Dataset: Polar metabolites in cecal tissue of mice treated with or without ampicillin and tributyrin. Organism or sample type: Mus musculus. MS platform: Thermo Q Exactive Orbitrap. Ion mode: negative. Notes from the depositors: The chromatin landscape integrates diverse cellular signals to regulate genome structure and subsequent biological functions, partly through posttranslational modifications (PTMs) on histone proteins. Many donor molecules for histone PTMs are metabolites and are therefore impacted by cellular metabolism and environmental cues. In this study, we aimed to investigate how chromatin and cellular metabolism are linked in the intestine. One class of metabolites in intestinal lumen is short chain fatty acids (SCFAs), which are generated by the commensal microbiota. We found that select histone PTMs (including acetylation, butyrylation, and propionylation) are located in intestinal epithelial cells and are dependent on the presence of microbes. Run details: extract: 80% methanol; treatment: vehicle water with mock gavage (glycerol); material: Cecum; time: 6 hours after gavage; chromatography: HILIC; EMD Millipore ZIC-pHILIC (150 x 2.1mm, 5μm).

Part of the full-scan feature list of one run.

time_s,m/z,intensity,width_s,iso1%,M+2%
990,333.059,4.3e5,16,9,-
990,229.012,3.7e5,29,-,-
992,128.010,7.1e5,23,-,-
998,145.014,4.8e6,16,6,1
998,101.025,2.5e6,16,4,1
1005,314.019,5.3e5,17,9,5
1006,445.054,8.5e5,16,13,3
1007,176.936,6.4e5,31,-,-
1009,194.946,8.4e5,29,-,-
1011,96.970,7.6e6,66,-,-
1011,106.041,4.7e5,8,-,-
1019,133.014,1.2e8,17,5,1
1019,275.022,1.0e6,13,8,-
1019,73.001,4.0e5,12,-,-
1019,72.993,3.4e5,17,-,-
1021,115.004,8.8e6,21,4,1
1021,71.014,1.6e6,21,4,-
1029,505.989,4.4e6,19,12,3
1031,535.038,3.6e5,15,16,5
1035,565.048,7.8e6,13,17,5
1040,296.008,3.1e5,66,-,-
1042,362.051,4.4e5,16,13,-
1044,207.015,1.4e6,21,6,2
1046,135.030,5.7e6,23,4,1
1046,314.019,1.3e6,23,8,4
1048,84.009,4.2e5,768,4,-
1050,152.986,3.5e5,16,-,-
1054,195.992,1.2e6,19,5,5
1054,124.007,6.6e5,17,2,4
1054,152.002,4.4e5,17,4,4
1058,259.022,3.6e5,17,7,-
1060,128.010,4.8e5,17,-,-
1061,106.041,6.1e5,8,-,-
1065,128.010,5.4e5,6,-,-
1067,184.986,5.7e5,25,4,-
1069,191.020,7.6e5,60,7,-
1069,209.030,3.2e5,27,7,-
1075,535.085,8.2e5,16,41,-
1079,146.046,3.2e5,18,6,-
1081,128.010,6.9e5,16,-,-
